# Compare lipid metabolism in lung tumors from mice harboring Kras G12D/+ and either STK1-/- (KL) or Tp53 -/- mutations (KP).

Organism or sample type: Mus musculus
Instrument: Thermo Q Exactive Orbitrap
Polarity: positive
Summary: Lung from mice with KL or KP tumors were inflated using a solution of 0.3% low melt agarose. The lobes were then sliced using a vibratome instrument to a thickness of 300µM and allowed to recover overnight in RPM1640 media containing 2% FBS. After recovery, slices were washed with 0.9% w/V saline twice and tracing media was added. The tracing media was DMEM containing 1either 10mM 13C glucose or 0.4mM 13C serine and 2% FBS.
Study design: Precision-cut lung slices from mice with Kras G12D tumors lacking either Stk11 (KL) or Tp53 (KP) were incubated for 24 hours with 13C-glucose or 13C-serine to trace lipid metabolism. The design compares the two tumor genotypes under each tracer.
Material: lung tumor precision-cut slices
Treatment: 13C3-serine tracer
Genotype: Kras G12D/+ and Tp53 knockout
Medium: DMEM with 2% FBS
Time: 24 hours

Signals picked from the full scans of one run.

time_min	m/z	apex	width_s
17.53	929.758	4.3e6	39
17.53	958.822	2.0e6	25
17.53	1428.390	7.3e5	12
17.54	892.824	1.5e6	22
17.54	912.838	1.0e6	28
17.54	763.665	8.3e5	12
17.54	864.793	7.5e5	15
17.54	564.543	6.6e5	23
17.55	1008.896	8.2e5	40
17.55	895.835	5.6e5	32
17.56	863.826	9.2e5	29
17.56	912.803	8.7e5	20
17.57	913.840	7.1e5	21
17.57	946.735	6.7e5	38
17.58	865.797	3.9e6	19
17.58	1426.392	1.5e6	12
17.58	1009.898	7.5e5	30
17.58	870.791	6.0e5	15
17.58	862.787	2.8e6	20
17.58	563.540	1.4e6	26
17.58	890.766	1.4e6	34
17.58	1424.392	9.5e5	10
17.58	961.832	7.9e5	12
17.59	696.665	5.0e6	21
17.59	827.781	1.2e6	14
17.60	1028.844	6.0e5	20
17.61	890.818	5.7e6	26
17.61	952.834	5.7e6	13
17.61	866.800	2.1e6	19
17.61	893.827	1.9e6	34
17.61	935.876	1.8e6	16
17.61	863.790	1.8e6	20
17.61	934.852	1.2e6	28
17.61	1425.393	1.2e6	12
17.61	824.771	1.1e6	16
17.61	675.678	8.0e5	17
17.61	1006.882	7.5e5	12
17.61	916.815	7.1e5	15
17.62	861.811	1.9e6	16
17.62	932.865	1.2e6	12
17.62	935.799	7.2e5	34
17.62	585.524	6.1e5	11
17.63	697.669	2.6e6	20
17.64	933.849	3.2e6	36
17.64	1004.847	6.1e5	8
17.64	828.785	6.0e5	13
17.65	915.813	1.1e6	17
17.65	856.776	2.5e6	16
17.65	884.762	5.9e5	12
17.65	1007.885	5.8e5	8
17.66	929.818	4.6e6	8
17.67	860.808	3.2e6	15
17.67	935.747	1.7e6	14
17.67	1319.236	1.3e6	10
17.67	623.504	1.1e6	15
17.67	933.868	9.2e5	13
17.67	1321.242	7.6e5	10
17.67	702.624	7.6e5	20
17.67	680.634	7.1e5	16
17.68	905.758	2.8e6	14
17.68	885.732	2.2e6	13
17.68	908.768	2.1e6	14
17.68	913.766	6.4e5	15
17.68	921.732	6.3e5	15
17.68	958.790	6.1e5	16
17.68	957.789	6.1e5	16
17.68	913.806	5.7e5	6
17.70	701.621	1.4e6	19
17.71	906.760	1.7e6	14
17.71	706.708	1.4e6	8
17.71	1204.335	1.2e6	8
17.71	1202.335	8.8e5	8
17.72	1320.239	1.3e6	11
17.72	1324.192	1.1e6	9
17.72	688.697	9.3e5	9
17.75	1325.195	1.0e6	9
17.78	689.564	1.4e6	12
17.80	690.567	6.6e5	13
17.89	732.555	3.4e6	5
17.89	758.571	2.6e6	6
17.89	706.540	2.3e6	5
17.89	782.571	1.6e6	5
17.89	760.587	1.5e6	6
17.89	813.686	1.1e6	6
17.89	815.702	9.1e5	6
17.89	718.576	7.1e5	6
17.89	756.554	7.0e5	6
17.89	786.603	5.6e5	5
17.92	703.576	1.4e6	5
17.93	730.540	1.9e6	2
17.93	704.524	1.8e6	2
17.93	627.536	8.7e5	3
17.93	678.508	7.2e5	2
17.99	815.555	1.0e6	15
17.99	834.527	9.5e5	17
17.99	839.556	6.9e5	17
18.00	812.545	4.9e6	16
18.00	836.546	1.4e6	15
18.00	788.546	1.4e6	16
18.00	793.571	1.0e6	16
18.00	762.530	9.3e5	15
18.03	814.553	8.7e5	15
18.03	837.550	8.7e5	15
